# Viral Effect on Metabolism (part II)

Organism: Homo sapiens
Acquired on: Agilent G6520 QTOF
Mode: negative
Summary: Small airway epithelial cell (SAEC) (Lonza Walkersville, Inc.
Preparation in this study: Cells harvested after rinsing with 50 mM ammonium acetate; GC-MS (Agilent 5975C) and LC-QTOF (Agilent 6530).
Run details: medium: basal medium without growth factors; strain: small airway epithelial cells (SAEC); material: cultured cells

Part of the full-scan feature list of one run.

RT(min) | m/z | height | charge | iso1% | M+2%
15.01 | 285.099 | 3.6e3 | - | - | -
15.01 | 173.033 | 3.4e3 | - | - | -
15.15 | 253.021 | 4.7e3 | 1 | 19 | -
15.15 | 232.924 | 3.2e3 | - | - | -
15.20 | 249.024 | 4.2e3 | - | - | -
15.31 | 329.030 | 1.4e4 | 1 | 15 | -
15.31 | 351.012 | 3.8e3 | - | - | -
15.40 | 188.056 | 3.0e4 | 1 | 15 | -
15.40 | 210.029 | 9.8e3 | - | - | -
15.40 | 247.984 | 3.3e3 | - | - | -
15.40 | 78.959 | 3.2e3 | - | - | -
15.41 | 232.010 | 7.5e3 | - | - | -
15.43 | 174.042 | 1.5e4 | - | - | -
15.43 | 238.978 | 3.8e3 | - | - | -
15.48 | 161.045 | 1.3e4 | 1 | 7 | -
15.51 | 147.030 | 9.8e3 | 1 | 7 | -
15.51 | 353.049 | 5.7e3 | 1 | 21 | -
15.53 | 613.139 | 6.7e3 | 1 | 25 | -
15.53 | 233.046 | 4.5e3 | - | - | -
15.60 | 133.014 | 1.1e5 | 1 | 5 | 1
15.61 | 115.004 | 2.6e4 | 1 | 6 | -
15.61 | 71.014 | 5.4e3 | - | - | -
15.65 | 112.040 | 9.2e3 | 1 | 7 | -
15.70 | 188.980 | 4.7e3 | - | - | -
15.76 | 606.073 | 6.6e4 | 1 | 19 | 5
15.76 | 628.055 | 1.1e4 | 1 | 25 | 6
15.76 | 644.028 | 7.4e3 | 1 | 23 | 16
15.78 | 171.007 | 6.2e3 | - | - | -
15.80 | 289.034 | 4.2e3 | - | - | -
15.83 | 247.051 | 3.6e3 | - | - | -
15.85 | 265.042 | 4.0e4 | - | - | -
15.86 | 145.015 | 4.9e3 | - | - | -
15.86 | 96.970 | 3.9e3 | - | - | -
15.88 | 565.046 | 9.8e4 | 1 | 18 | 5
15.88 | 259.022 | 1.7e4 | 1 | 8 | -
15.88 | 587.028 | 1.6e4 | 1 | 21 | 7
15.88 | 603.002 | 1.1e4 | 1 | 19 | 14
15.88 | 624.983 | 3.3e3 | 1 | 24 | -
16.00 | 447.061 | 3.2e3 | 1 | 23 | -
16.01 | 425.080 | 1.5e4 | 1 | 20 | 12
16.18 | 346.055 | 1.5e4 | - | - | -
16.26 | 249.017 | 3.1e3 | - | - | -
16.30 | 121.030 | 6.7e5 | 1 | 8 | 1
16.30 | 202.975 | 9.6e3 | 1 | 11 | 12
16.31 | 165.019 | 7.7e5 | 1 | 8 | 1
16.31 | 77.040 | 4.3e4 | 1 | 7 | -
16.31 | 187.001 | 1.8e4 | 1 | 11 | -
16.31 | 353.027 | 1.6e4 | 1 | 19 | -
16.31 | 143.012 | 3.8e3 | - | - | -
16.48 | 588.074 | 3.8e3 | 1 | 22 | -
16.53 | 604.068 | 3.4e3 | - | - | -
16.75 | 174.952 | 3.8e3 | - | - | -
16.81 | 611.143 | 4.2e4 | 1 | 29 | 15
16.81 | 633.124 | 8.5e3 | 1 | 29 | 17
16.81 | 649.099 | 5.0e3 | 1 | 28 | 24
16.81 | 305.068 | 4.4e3 | 2 | 31 | -
16.88 | 256.236 | 3.4e3 | - | - | -
17.28 | 247.055 | 4.4e3 | - | - | -
17.41 | 249.022 | 3.2e3 | - | - | -
17.48 | 304.079 | 4.8e3 | - | - | -
17.60 | 581.368 | 6.4e3 | - | - | -
17.63 | 285.098 | 3.5e3 | - | - | -
17.73 | 275.017 | 4.1e3 | - | - | -
17.76 | 422.087 | 4.1e3 | - | - | -
17.80 | 197.039 | 5.4e4 | - | - | -
17.80 | 191.020 | 3.2e4 | 1 | 9 | -
17.80 | 116.025 | 6.9e3 | - | - | -
17.90 | 982.995 | 3.1e4 | 1 | 17 | -
17.90 | 1033.988 | 9.8e3 | - | - | -
17.90 | 1040.039 | 8.3e3 | 1 | 28 | -
17.90 | 1176.236 | 8.1e3 | 1 | 30 | -
17.90 | 955.972 | 7.5e3 | 1 | 22 | 32
17.90 | 996.010 | 6.3e3 | 1 | 17 | -
17.90 | 742.066 | 5.0e3 | 1 | 31 | 6
17.95 | 601.007 | 5.5e3 | 1 | 22 | -
17.95 | 616.981 | 3.6e3 | 1 | 24 | 15
17.96 | 579.025 | 3.3e4 | 1 | 20 | 5
18.13 | 447.273 | 3.3e3 | - | - | -
18.15 | 184.986 | 3.6e3 | - | - | -
18.35 | 402.010 | 3.7e3 | 1 | 16 | -
18.36 | 433.295 | 1.9e4 | - | - | -
18.36 | 476.335 | 3.5e3 | - | - | -
18.48 | 982.995 | 4.0e4 | 1 | 22 | -
18.48 | 966.996 | 2.7e4 | 1 | 21 | 4
18.48 | 1033.987 | 1.4e4 | 1 | 21 | -
18.48 | 955.971 | 9.4e3 | - | - | -
18.48 | 1040.039 | 9.0e3 | 1 | 25 | -
18.48 | 1176.236 | 7.9e3 | 1 | 40 | -
18.48 | 996.010 | 7.1e3 | 1 | 22 | -
18.48 | 256.236 | 4.1e3 | - | - | -
18.48 | 120.038 | 3.9e3 | - | - | -
18.51 | 449.290 | 3.3e3 | - | - | -
18.60 | 402.994 | 7.4e3 | 1 | 13 | 6
18.65 | 434.297 | 5.5e3 | - | - | -
18.68 | 463.976 | 6.6e3 | 1 | 13 | 9
18.70 | 426.021 | 8.4e4 | 1 | 14 | 3
18.70 | 448.002 | 1.1e4 | 1 | 18 | 6
18.70 | 441.040 | 9.7e3 | - | - | -
19.00 | 232.924 | 7.1e3 | - | - | -
19.01 | 435.286 | 3.1e3 | - | - | -
19.01 | 285.046 | 3.1e3 | - | - | -
19.03 | 275.220 | 1.1e4 | - | - | -
19.05 | 172.958 | 3.1e4 | - | - | -
19.08 | 173.958 | 3.9e3 | - | - | -
19.08 | 253.020 | 3.1e3 | - | - | -
19.10 | 154.947 | 2.1e4 | - | - | -
19.13 | 407.280 | 1.4e4 | 1 | 31 | -
19.16 | 285.098 | 3.1e3 | 1 | 26 | -
19.18 | 258.921 | 3.6e3 | - | - | -
19.18 | 247.053 | 3.4e3 | - | - | -
19.26 | 136.946 | 6.0e3 | - | - | -
19.28 | 121.038 | 1.0e5 | - | - | -
19.28 | 154.957 | 2.2e4 | - | - | -
19.28 | 77.046 | 7.7e3 | 1 | 8 | -
19.28 | 434.320 | 5.7e3 | - | - | -
19.28 | 174.967 | 3.4e3 | - | - | -
19.28 | 194.952 | 3.3e3 | - | - | -
19.30 | 407.302 | 1.3e4 | - | - | -
19.30 | 255.248 | 6.2e3 | - | - | -
19.30 | 449.313 | 3.1e3 | - | - | -
19.31 | 581.398 | 5.4e3 | - | - | -
19.31 | 119.026 | 5.2e3 | - | - | -
19.31 | 390.275 | 4.0e3 | - | - | -
19.31 | 208.084 | 3.7e3 | - | - | -
19.31 | 283.281 | 3.2e3 | - | - | -
19.36 | 360.970 | 5.0e3 | - | - | -
19.41 | 122.968 | 3.1e3 | - | - | -
19.46 | 122.033 | 8.9e3 | - | - | -
19.51 | 442.016 | 9.3e3 | 1 | 13 | 4
19.55 | 390.253 | 3.6e3 | - | - | -
19.56 | 166.023 | 1.1e4 | 1 | 17 | -
19.58 | 138.940 | 3.6e3 | - | - | -
19.75 | 481.975 | 1.5e4 | - | - | -
19.75 | 503.954 | 4.2e3 | - | - | -
19.80 | 77.040 | 7.1e3 | - | - | -
19.88 | 482.960 | 2.4e4 | - | - | -
19.88 | 504.936 | 7.4e3 | - | - | -
19.98 | 549.944 | 6.8e3 | 1 | 23 | 14
20.00 | 565.926 | 5.5e3 | 1 | 22 | -
20.00 | 263.475 | 4.4e3 | 2 | 30 | -
20.01 | 134.047 | 3.8e3 | - | - | -
20.03 | 505.987 | 1.4e5 | 1 | 14 | 4
20.03 | 528.963 | 9.1e3 | - | - | -
20.03 | 587.974 | 5.8e3 | 1 | 32 | 21
20.03 | 306.076 | 5.7e3 | - | - | -
20.05 | 543.942 | 1.2e4 | 1 | 15 | -
20.05 | 529.959 | 5.4e3 | - | - | -
20.06 | 426.021 | 1.4e4 | 1 | 17 | -
20.06 | 516.973 | 4.5e3 | 1 | 25 | -
20.08 | 527.963 | 4.5e4 | - | - | -
20.10 | 338.990 | 4.2e3 | - | - | -
20.86 | 247.053 | 3.2e3 | - | - | -
21.06 | 521.982 | 2.6e4 | 1 | 16 | 5
21.06 | 442.016 | 3.2e3 | 1 | 19 | -
21.10 | 543.958 | 8.4e3 | 1 | 23 | 14
22.25 | 264.952 | 3.3e3 | - | - | -
22.96 | 210.919 | 3.7e3 | - | - | -
23.96 | 258.921 | 9.3e3 | - | - | -
24.08 | 116.962 | 4.6e3 | - | - | -
24.11 | 338.896 | 3.6e3 | - | - | -
24.18 | 474.841 | 4.5e3 | - | - | -
24.21 | 208.934 | 3.7e3 | - | - | -
24.30 | 335.901 | 4.2e3 | - | - | -
24.40 | 337.898 | 4.6e3 | - | - | -
24.60 | 186.975 | 3.4e3 | - | - | -
24.75 | 247.056 | 3.9e3 | 1 | 17 | -
24.81 | 336.898 | 1.6e4 | - | - | -
24.93 | 120.038 | 3.1e3 | - | - | -
25.05 | 396.864 | 7.9e3 | - | - | -
25.65 | 234.923 | 3.6e3 | - | - | -
25.81 | 194.939 | 6.3e3 | - | - | -
26.00 | 210.920 | 3.8e3 | - | - | -
26.03 | 233.924 | 4.2e3 | - | - | -
26.23 | 310.901 | 5.4e3 | 1 | 28 | -
26.26 | 286.912 | 4.5e3 | - | - | -
26.31 | 292.891 | 1.0e4 | - | - | -
26.45 | 232.924 | 2.3e4 | - | - | -
26.46 | 247.055 | 3.9e3 | - | - | -
26.55 | 155.947 | 6.4e3 | - | - | -
26.58 | 173.958 | 9.4e3 | - | - | -
26.60 | 172.958 | 9.0e4 | - | - | -
26.61 | 174.956 | 7.7e3 | - | - | -
26.61 | 156.947 | 5.2e3 | - | - | -
26.65 | 154.947 | 6.1e4 | - | - | -
26.66 | 271.031 | 4.1e3 | 1 | 18 | -
26.68 | 136.937 | 1.6e4 | - | - | -
26.73 | 253.069 | 3.4e3 | - | - | -
26.76 | 318.262 | 3.4e3 | - | - | -
26.78 | 408.281 | 6.8e3 | - | - | -
26.78 | 459.310 | 4.6e3 | 1 | 39 | -
26.78 | 315.254 | 4.3e3 | 1 | 24 | -
26.80 | 433.296 | 3.6e4 | 1 | 28 | -
26.80 | 416.270 | 5.5e3 | - | - | -
26.80 | 230.989 | 4.1e3 | - | - | -
26.80 | 450.314 | 3.4e3 | - | - | -
26.81 | 609.352 | 4.6e3 | 1 | 45 | 28
26.83 | 407.280 | 2.3e4 | - | - | -
26.83 | 275.221 | 2.0e4 | 1 | 17 | -
26.83 | 280.983 | 7.9e3 | - | - | -
26.83 | 449.290 | 5.5e3 | - | - | -
26.83 | 476.335 | 5.4e3 | 1 | 43 | -
26.83 | 599.378 | 3.6e3 | - | - | -
26.83 | 344.991 | 3.4e3 | - | - | -
26.85 | 581.369 | 1.1e4 | 1 | 36 | -
26.85 | 390.254 | 7.8e3 | - | - | -
26.85 | 235.182 | 6.3e3 | - | - | -
26.85 | 447.275 | 5.1e3 | - | - | -
26.88 | 330.985 | 7.5e3 | - | - | -
26.88 | 607.384 | 5.3e3 | 1 | 45 | -
26.90 | 394.976 | 5.0e3 | - | - | -
26.90 | 380.976 | 4.6e3 | - | - | -
26.90 | 591.336 | 4.1e3 | - | - | -
26.90 | 365.229 | 3.4e3 | 1 | 28 | -
26.90 | 253.071 | 3.3e3 | 1 | 20 | -
26.91 | 444.972 | 4.1e3 | - | - | -
26.91 | 473.283 | 3.9e3 | - | - | -
26.93 | 461.295 | 4.7e3 | 1 | 38 | 80
26.95 | 174.059 | 3.8e3 | - | - | -
26.96 | 435.286 | 5.7e3 | - | - | -
26.96 | 594.962 | 3.1e3 | - | - | -
27.00 | 281.249 | 8.0e3 | 1 | 21 | -
27.00 | 463.295 | 3.8e3 | 1 | 37 | -
27.01 | 265.149 | 2.1e4 | 1 | 15 | 8
27.01 | 253.021 | 8.4e3 | - | - | -
27.01 | 227.202 | 5.2e3 | 1 | 22 | -
27.03 | 293.179 | 5.6e3 | 1 | 15 | -
27.05 | 248.973 | 7.3e4 | - | - | -
27.06 | 196.995 | 3.3e3 | - | - | -
27.28 | 325.021 | 3.8e3 | - | - | -
28.13 | 249.026 | 5.4e3 | - | - | -
28.31 | 249.027 | 5.6e3 | - | - | -
28.78 | 249.028 | 5.8e3 | - | - | -
29.78 | 249.025 | 6.4e3 | - | - | -
30.03 | 230.990 | 3.4e3 | - | - | -
30.44 | 249.026 | 6.3e3 | - | - | -
30.93 | 249.027 | 6.7e3 | - | - | -
31.39 | 249.024 | 6.0e3 | - | - | -
32.26 | 249.027 | 6.6e3 | - | - | -
32.73 | 230.990 | 3.2e3 | - | - | -
32.93 | 249.028 | 6.5e3 | - | - | -
33.29 | 249.024 | 6.6e3 | - | - | -
33.46 | 230.990 | 3.3e3 | - | - | -
33.51 | 249.028 | 6.8e3 | - | - | -
33.66 | 982.992 | 1.1e5 | 1 | 20 | 4
33.66 | 966.997 | 7.9e4 | 1 | 20 | -
33.66 | 966.000 | 3.7e4 | - | - | -
33.66 | 1033.988 | 2.4e4 | 1 | 21 | -
33.66 | 996.011 | 2.0e4 | 1 | 20 | -
33.66 | 955.970 | 2.0e4 | 1 | 19 | 33
33.66 | 1176.236 | 2.0e4 | 1 | 35 | -
33.66 | 1040.037 | 1.4e4 | 1 | 27 | -
33.66 | 940.002 | 4.8e3 | 1 | 17 | -
33.68 | 281.248 | 4.2e3 | 1 | 24 | -
33.86 | 249.027 | 6.8e3 | - | - | -
33.93 | 249.025 | 6.4e3 | - | - | -
34.13 | 249.027 | 6.4e3 | 1 | 15 | -
34.43 | 249.028 | 6.9e3 | 1 | 15 | -
34.66 | 249.024 | 6.2e3 | - | - | -
